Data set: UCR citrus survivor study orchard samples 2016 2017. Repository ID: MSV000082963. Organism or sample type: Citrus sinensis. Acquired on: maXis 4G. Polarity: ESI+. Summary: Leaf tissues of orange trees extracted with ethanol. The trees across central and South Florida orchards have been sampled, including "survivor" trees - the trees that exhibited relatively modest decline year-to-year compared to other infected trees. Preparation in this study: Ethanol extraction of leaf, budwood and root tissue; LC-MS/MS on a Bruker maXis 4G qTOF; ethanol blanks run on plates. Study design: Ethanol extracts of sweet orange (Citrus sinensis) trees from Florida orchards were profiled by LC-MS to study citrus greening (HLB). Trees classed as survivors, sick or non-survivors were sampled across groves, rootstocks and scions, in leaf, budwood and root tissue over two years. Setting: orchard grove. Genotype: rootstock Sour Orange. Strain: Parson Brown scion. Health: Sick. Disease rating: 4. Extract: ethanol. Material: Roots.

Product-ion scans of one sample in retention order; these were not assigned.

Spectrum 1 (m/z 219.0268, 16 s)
87.047/132
104.073/205
104.104/80
123.113/69
126.093/101
130.978/111
132.059/42
143.002/108
144.102/309
145.098/73
160.095/62
172.106/111
173.041/73
173.068/66
174.078/69
179.001/76
188.190/177
200.054/101
203.956/55
210.976/139
219.025/999

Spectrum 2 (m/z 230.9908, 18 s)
113.957/87
116.068/395
127.030/147
128.111/98
131.049/101
142.089/384
143.084/105
169.073/115
172.055/112
175.013/115
175.036/168
176.041/276
178.016/108
185.084/101
186.045/87
188.042/115
189.046/119
195.022/98
197.112/94
212.164/108
213.058/105
214.064/157
215.053/112
216.053/84
221.018/98
229.089/154
229.156/999
230.992/828

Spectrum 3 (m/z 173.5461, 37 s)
84.959/105
97.021/87
115.006/72
119.017/69
124.993/39
127.042/87
132.002/135
133.977/66
138.951/75
149.937/51
150.011/205
161.014/90
162.040/114
170.955/63
171.042/999

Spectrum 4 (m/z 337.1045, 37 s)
86.099/658
114.060/684
127.038/605
145.007/684
156.951/552
160.072/658
161.048/999
183.028/500
193.044/579
197.926/684
203.176/447
209.037/526
222.837/473
222.983/631
231.016/684
234.949/473
237.999/552
240.880/631
257.061/684
257.244/552
264.026/842
267.059/947
268.026/815
289.093/631
309.044/894
310.080/526
314.931/473
335.169/684

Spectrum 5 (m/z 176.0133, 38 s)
97.008/236
117.035/189
125.007/212
128.935/142
129.976/236
134.988/165
141.984/205
147.987/181
148.978/205
156.963/999
158.006/370
159.116/291
160.071/134
161.060/87
168.026/197
169.969/260
172.952/142
176.011/433

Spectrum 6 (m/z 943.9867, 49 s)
202.972/100
232.944/86
256.966/78
302.109/86
364.004/68
376.956/78
415.163/61
418.994/43
482.979/75
522.816/57
556.941/39
611.883/54
619.494/96
631.986/50
686.866/68
717.813/86
736.658/168
770.721/64
799.358/114
802.006/82
808.500/96
814.955/93
823.337/61
922.012/57
941.522/82
942.137/50
943.990/999

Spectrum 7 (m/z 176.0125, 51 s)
138.960/242
156.971/451
158.003/999
159.120/338
167.097/193
170.042/693

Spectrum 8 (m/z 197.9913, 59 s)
95.053/88
106.990/85
110.013/77
128.019/81
155.948/77
156.962/77
161.008/115
169.073/88
173.984/81
174.972/999
176.012/77
176.978/184
181.048/96
181.124/58
185.047/204
187.026/227
188.977/50
192.985/177
197.993/69

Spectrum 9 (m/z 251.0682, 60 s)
131.073/70
154.936/74
163.091/55
194.905/101
198.932/164
200.941/125
204.938/98
210.031/113
216.936/55
222.938/98
229.081/105
234.953/316
239.994/94
243.003/98
251.072/999

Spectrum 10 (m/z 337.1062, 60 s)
99.985/489
137.027/510
147.080/340
155.036/680
156.037/510
184.065/404
237.292/999
239.167/404
255.067/680
269.050/553
281.162/786
289.078/638
308.859/510
308.919/425
311.098/446
317.938/446
321.117/383
322.899/489
335.274/404

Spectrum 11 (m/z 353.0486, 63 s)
85.027/82
132.956/94
157.057/90
168.935/109
177.032/101
215.024/90
228.998/101
229.057/66
277.936/78
283.962/121
288.906/59
289.074/129
292.106/98
292.973/66
328.904/125
331.058/109
332.052/62
337.058/109
349.063/78
351.040/101
351.138/86
353.046/999

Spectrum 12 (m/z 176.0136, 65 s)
119.051/442
125.001/461
134.990/384
147.045/999
158.967/730
159.961/327
164.989/730
168.966/404
176.010/365

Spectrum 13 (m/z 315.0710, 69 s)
84.958/56
104.989/62
105.034/999
109.023/65
116.932/59
121.029/59
122.029/68
129.020/190
147.043/178
148.048/65
149.061/399
153.054/190
168.023/83
181.037/92
201.132/77
205.039/77
215.016/65
216.050/59
224.030/65
233.032/68
263.911/56
264.912/56
273.923/56
279.058/74
295.092/92
297.060/181
299.255/74
315.068/619

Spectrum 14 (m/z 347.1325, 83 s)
103.059/67
105.033/78
139.039/50
147.044/107
163.079/48
173.993/59
177.046/59
181.057/61
183.065/57
185.077/61
188.130/69
201.028/69
215.013/46
225.074/43
243.191/57
257.057/89
285.012/111
287.029/59
301.121/89
302.135/46
304.125/44
305.984/48
311.072/52
325.036/56
329.096/65
338.068/54
345.245/57
347.130/999

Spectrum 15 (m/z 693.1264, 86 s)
119.052/78
147.045/281
148.048/59
169.027/78
233.026/207
234.030/48
297.058/41
337.055/232
337.103/50
379.063/999
380.065/122
505.674/37
659.099/31

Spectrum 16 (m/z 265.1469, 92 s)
145.028/368
147.044/31
177.055/999
178.059/81
238.016/32
247.136/31
248.133/56

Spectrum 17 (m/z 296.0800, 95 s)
105.035/39
112.990/34
131.018/39
143.001/78
161.004/32
163.039/999
164.041/86
185.014/33
201.010/54
203.024/48
219.019/103
221.035/32
237.025/88
255.018/34
264.061/168
272.998/37
273.033/128
273.064/746
279.018/34
282.069/64
285.074/38
291.038/97

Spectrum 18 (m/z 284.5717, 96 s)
95.052/110
115.980/82
116.073/116
116.973/104
134.993/88
146.998/75
147.084/85
152.037/79
160.002/79
161.017/239
163.038/999
181.048/160
196.033/88
201.013/189
201.050/94
203.021/145
204.998/91
214.012/82
219.024/273
232.049/88
237.034/166
245.071/163
254.938/75
261.108/101
264.061/79
271.124/104
272.050/94
273.080/299

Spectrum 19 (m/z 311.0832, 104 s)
85.028/141
105.034/192
110.975/75
147.070/50
171.002/61
178.024/66
189.013/43
193.050/197
215.046/45
219.018/128
220.019/41
226.062/43
237.019/44
237.036/47
239.041/38
267.003/45
270.055/45
270.187/59
278.985/37
279.064/999
288.065/95
289.075/59
297.078/73
303.023/38
305.765/39
308.046/37
309.029/90
309.098/41

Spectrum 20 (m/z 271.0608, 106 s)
88.040/78
91.054/999
92.056/95
109.026/63
128.010/65
134.043/90
146.995/103
170.006/63
175.039/99
185.042/59
189.046/65
191.042/139
206.023/84
212.038/153
213.046/90
216.983/63
225.222/67
228.038/298
230.088/65
246.048/287
247.024/71
247.048/78
251.075/97
252.090/269
264.053/537
265.056/145
269.080/61
271.060/388

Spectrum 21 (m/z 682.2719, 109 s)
121.064/58
147.045/38
152.110/116
175.040/139
207.033/44
207.065/639
208.068/50
329.099/20
351.065/35
351.111/43
369.118/50
469.086/20
494.533/19
519.529/23
520.217/123
521.223/71
637.112/20
682.270/999

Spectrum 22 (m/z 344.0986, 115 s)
120.091/55
131.050/46
132.044/61
134.060/999
135.061/57
145.109/55
149.135/53
157.067/78
163.077/188
175.075/42
190.951/44
219.011/51
224.047/57
225.140/42
229.154/55
230.074/59
243.172/53
257.111/46
264.068/70
291.125/42
291.164/51
298.078/70
307.127/46
308.105/57
324.218/42
327.171/93
333.165/57
344.095/220

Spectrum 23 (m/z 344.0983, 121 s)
81.029/93
91.054/152
116.069/70
122.026/84
134.060/999
135.066/87
138.063/95
157.103/67
161.046/73
176.017/67
191.110/90
193.101/81
214.056/84
222.055/67
238.049/90
259.048/126
260.894/93
274.996/76
281.015/90
283.000/70
286.961/73
294.918/73
301.086/126
309.998/87
326.079/73
326.106/81
342.049/109
344.096/239

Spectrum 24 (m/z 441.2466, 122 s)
161.135/36
165.044/33
173.114/35
175.036/37
177.055/55
203.056/114
204.070/54
208.065/51
229.135/42
231.139/39
235.078/61
258.113/45
259.058/55
280.937/39
290.141/36
299.164/40
308.083/48
321.016/39
334.084/42
396.149/35
405.203/38
413.077/38
421.123/42
427.029/36
439.122/83
439.189/44
439.238/292
441.243/999

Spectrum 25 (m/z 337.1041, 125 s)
147.009/78
147.049/80
173.074/104
186.007/62
187.051/56
189.060/99
197.098/99
203.173/88
207.068/62
215.125/59
219.141/86
228.036/59
229.085/64
231.106/67
232.020/62
238.163/102
243.128/75
263.138/62
284.166/86
294.906/59
313.929/80
315.118/102
318.060/75
318.095/64
319.065/75
320.183/86
335.126/67
337.106/999

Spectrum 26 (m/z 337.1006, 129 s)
99.028/74
121.052/63
137.053/68
147.043/118
157.066/66
179.058/71
185.090/63
203.021/90
203.183/82
207.067/79
219.019/79
224.132/82
228.075/60
241.015/88
247.118/77
249.147/68
266.040/66
290.008/66
294.915/107
295.816/66
296.098/77
300.112/60
306.059/66
310.929/68
312.926/115
319.096/90
328.099/79
337.105/999

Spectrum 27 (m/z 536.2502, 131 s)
121.030/116
121.065/68
122.070/21
145.049/12
152.108/126
161.133/33
175.040/13
177.054/11
187.086/11
205.091/16
207.064/37
208.074/11
219.175/13
223.098/288
224.102/67
265.073/15
281.071/15
325.130/10
367.139/48
368.150/18
374.097/12
385.148/16
386.158/11
453.150/13
519.117/11
533.211/20
534.151/12
536.247/999

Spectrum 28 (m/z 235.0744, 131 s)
79.054/57
86.031/82
91.051/47
105.069/94
108.096/64
110.972/64
115.056/62
122.974/51
126.970/53
127.031/57
129.049/92
136.994/72
143.002/57
146.003/51
148.055/51
161.013/53
166.154/59
170.997/59
171.053/404
179.033/66
191.044/66
195.115/66
201.160/80
203.071/127
217.127/86
219.014/178
221.051/137
235.075/999

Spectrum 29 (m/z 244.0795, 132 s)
130.049/275
131.049/174
132.053/202
135.079/193
159.042/119
169.065/220
171.077/376
173.060/248
175.044/348
175.076/229
177.090/257
181.931/138
187.040/367
189.058/999
190.060/431
199.080/202
200.085/248
201.059/248
202.067/330
203.071/147
213.050/202
213.085/257
216.940/266
218.121/183
219.080/303
229.087/889
235.112/248

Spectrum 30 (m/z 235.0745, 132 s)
85.027/250
105.070/51
107.080/53
129.059/102
133.107/63
134.999/56
147.045/53
152.061/51
155.083/56
161.028/82
170.985/58
171.050/407
173.049/92
177.058/68
187.106/63
195.018/63
198.082/58
199.041/58
203.066/73
203.930/58
207.076/68
219.023/177
219.184/80
220.018/53
227.090/92
229.092/53
230.094/187
235.074/999

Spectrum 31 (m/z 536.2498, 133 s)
121.031/362
121.062/309
127.038/171
145.052/181
152.108/196
153.104/166
175.037/260
195.022/230
207.066/362
208.066/196
223.102/999
224.099/328
235.115/166
237.031/191
288.977/176
300.087/162
311.085/176
333.062/162
355.100/201
367.139/230
377.133/196
411.433/171
420.136/186
427.133/171
447.662/176
507.952/191
533.330/196
534.265/250

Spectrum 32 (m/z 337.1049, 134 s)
109.064/96
119.070/78
121.030/141
131.050/75
136.051/120
143.087/78
147.050/66
160.076/180
182.046/90
184.110/72
190.094/78
215.058/132
233.041/99
239.090/114
244.089/66
253.032/84
255.023/78
259.066/99
262.026/66
269.117/87
287.039/66
287.996/90
292.041/84
308.910/78
311.106/99
317.128/108
318.169/72
337.106/999

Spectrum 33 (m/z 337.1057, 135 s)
75.042/76
157.087/68
158.058/104
169.038/94
172.025/65
177.058/138
181.037/110
184.112/70
215.109/70
217.078/65
229.084/102
232.985/68
233.122/68
242.066/73
249.039/76
260.134/136
269.920/68
271.108/70
272.955/65
273.046/65
293.084/65
298.058/70
305.082/68
308.058/78
324.111/112
335.082/115
335.151/110
337.106/999

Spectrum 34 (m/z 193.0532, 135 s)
107.089/95
122.033/146
131.047/54
133.029/215
134.032/101
134.066/116
137.056/63
138.067/86
138.969/63
150.034/45
152.074/98
158.070/69
159.112/75
161.039/260
162.024/98
170.042/346
175.099/60
178.021/66
178.055/98
181.031/95
193.050/999

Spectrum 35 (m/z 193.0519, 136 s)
133.026/84
136.049/116
150.031/91
156.039/49
161.044/151
170.045/102
177.119/88
178.025/168
186.933/56
193.054/999

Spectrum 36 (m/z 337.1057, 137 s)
98.976/92
147.047/96
171.050/96
179.075/84
189.108/107
192.012/96
192.098/126
207.070/126
212.105/207
226.072/92
236.957/96
240.078/100
265.097/126
266.039/111
271.014/96
274.080/126
294.076/195
302.093/111
312.928/96
314.103/107
315.089/96
316.009/122
316.096/122
317.126/107
320.109/126
320.136/88
321.724/107
337.109/999

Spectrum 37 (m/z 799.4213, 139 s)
105.017/44
120.054/61
131.090/44
137.059/70
157.062/47
175.065/48
207.066/133
209.042/53
213.092/76
234.125/48
240.101/73
355.079/48
373.129/53
438.183/48
439.209/48
441.046/61
464.159/48
488.124/51
489.135/50
514.587/51
523.078/53
529.253/45
553.063/59
555.267/80
563.091/51
601.127/61
796.317/45
799.422/999

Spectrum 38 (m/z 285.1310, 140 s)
151.043/82
159.120/69
161.136/77
170.068/98
180.956/92
181.090/106
186.063/79
187.057/71
190.056/108
198.054/193
203.040/66
209.058/63
210.053/103
211.109/66
213.052/69
215.055/119
221.030/74
225.047/153
226.053/132
230.091/111
233.087/74
242.044/92
258.080/95
259.079/92
272.053/90
274.062/87
275.740/71
285.133/999

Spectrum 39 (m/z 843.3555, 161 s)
121.064/109
152.109/117
207.068/61
224.110/372
225.111/65
229.092/31
278.145/49
314.066/32
320.088/41
325.100/30
398.181/39
399.184/49
409.109/35
478.550/30
566.223/45
584.238/57
602.245/344
603.253/120
620.261/86
637.108/30
697.575/38
709.738/35
714.608/33
809.070/33
839.394/86
840.307/42
841.382/41
843.356/999

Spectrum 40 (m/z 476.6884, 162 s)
127.042/23
130.066/68
187.042/26
229.085/65
251.071/38
286.116/24
349.110/21
353.094/26
380.150/38
386.148/39
387.672/24
388.162/33
395.132/20
402.166/51
403.675/33
408.675/25
409.176/37
430.687/47
431.206/27
435.162/22
436.177/54
444.690/449
445.121/22
445.190/202
445.694/89
446.186/29
465.203/22
476.688/999

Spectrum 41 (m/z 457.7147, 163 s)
115.087/261
129.104/217
130.064/324
147.045/280
159.095/493
185.112/135
200.928/166
213.104/141
226.116/358
228.137/148
308.184/163
312.209/138
344.149/311
373.153/214
374.158/160
376.180/141
379.676/198
380.169/342
384.062/145
394.178/204
399.678/232
402.195/185
408.179/999
408.681/258
409.183/254
412.223/141
435.701/276
443.723/261

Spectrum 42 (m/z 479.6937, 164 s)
130.064/303
131.070/35
147.045/45
170.061/35
251.066/85
296.120/39
297.087/32
309.125/45
360.145/35
367.148/34
380.664/61
395.656/34
402.159/70
409.171/62
416.184/38
436.176/142
436.680/60
444.689/668
445.194/299
445.689/129
446.686/43
469.692/90
470.197/83
476.687/999
477.189/626
477.689/296
478.190/109
479.701/59

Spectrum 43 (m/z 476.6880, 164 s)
105.035/35
130.063/167
147.045/135
151.040/66
165.057/32
167.076/32
170.062/46
219.022/37
219.093/39
249.092/36
251.069/127
269.078/37
288.100/36
300.045/34
312.139/34
332.733/40
380.653/45
388.166/59
395.658/44
409.178/32
435.681/39
436.176/87
444.694/256
445.187/216
445.697/98
468.187/69
468.682/40
476.690/999

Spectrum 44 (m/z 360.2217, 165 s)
95.054/66
123.116/92
129.009/64
134.102/96
135.115/64
147.116/92
149.134/137
152.951/60
153.077/122
163.152/66
164.037/126
179.038/60
187.028/60
197.094/94
203.179/225
204.184/124
205.052/75
215.108/75
216.057/60
221.192/98
324.197/145
325.176/86
341.179/64
342.207/282
343.189/148
358.113/66
358.173/83
360.221/999

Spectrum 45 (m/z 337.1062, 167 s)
142.080/82
147.045/118
158.114/104
164.066/86
177.057/200
185.097/111
201.084/86
202.123/82
206.044/129
214.035/100
215.047/129
221.035/132
226.115/82
252.077/90
263.186/93
265.017/104
269.044/100
270.040/100
275.074/115
281.071/111
292.306/104
294.923/229
312.925/136
313.098/118
324.976/122
327.139/118
330.921/86
337.105/999

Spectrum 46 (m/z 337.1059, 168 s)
116.997/47
119.049/126
121.027/53
146.034/47
177.055/175
178.065/96
186.105/49
208.073/49
217.120/49
227.022/49
229.090/73
237.030/49
244.137/49
245.187/62
255.810/60
265.080/107
273.060/51
278.084/81
282.052/53
288.072/55
289.190/66
294.925/58
298.041/53
301.069/51
315.924/64
325.120/70
335.069/51
337.106/999

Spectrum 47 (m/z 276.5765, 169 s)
111.043/50
124.990/210
143.002/149
147.044/117
160.050/82
161.011/59
175.037/345
177.005/77
179.024/93
185.012/96
191.031/102
203.024/263
205.046/60
207.027/64
207.066/999
208.069/146
213.042/60
221.033/124
222.020/49
222.045/232
224.034/61
231.051/77
234.951/79
245.029/87
256.064/389
263.044/150
265.080/517
266.093/63

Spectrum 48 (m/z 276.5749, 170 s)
98.972/114
119.048/140
121.023/114
124.989/284
147.046/303
161.012/125
175.041/749
203.024/624
206.014/121
207.065/999
208.070/155
209.068/114
213.040/151
221.038/132
222.051/212
229.083/125
230.085/117
234.951/545
237.043/185
239.052/121
252.973/254
256.056/340
257.969/197
258.159/117
263.043/189
265.061/318
265.087/314
272.059/166

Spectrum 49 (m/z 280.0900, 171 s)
81.032/37
85.027/65
105.034/64
148.047/48
149.060/37
159.928/52
165.068/52
172.107/38
180.012/44
184.059/46
185.010/55
194.092/39
207.064/60
219.027/52
223.019/42
224.114/39
237.028/136
240.955/50
244.994/39
249.056/67
254.043/52
255.013/40
263.993/43
264.052/38
269.066/89
272.060/80
272.086/43
280.089/999

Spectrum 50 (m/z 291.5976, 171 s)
85.027/124
97.033/33
201.004/34
219.016/116
221.043/78
237.030/141
239.027/37
251.060/60
254.046/47
255.044/38
269.072/75
271.085/82
272.058/37
280.047/65
280.090/999
281.088/45
287.074/40

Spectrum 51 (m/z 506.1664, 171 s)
83.048/118
85.027/145
105.032/413
109.026/92
129.053/307
147.046/538
148.051/138
163.075/118
177.054/128
195.107/360
203.181/118
205.088/99
209.140/94
222.095/142
237.029/142
240.103/999
241.107/249
257.148/99
281.080/162
286.763/101
287.130/106
290.996/104
299.095/186
341.142/94
347.083/104
385.252/104
388.107/92
504.140/94
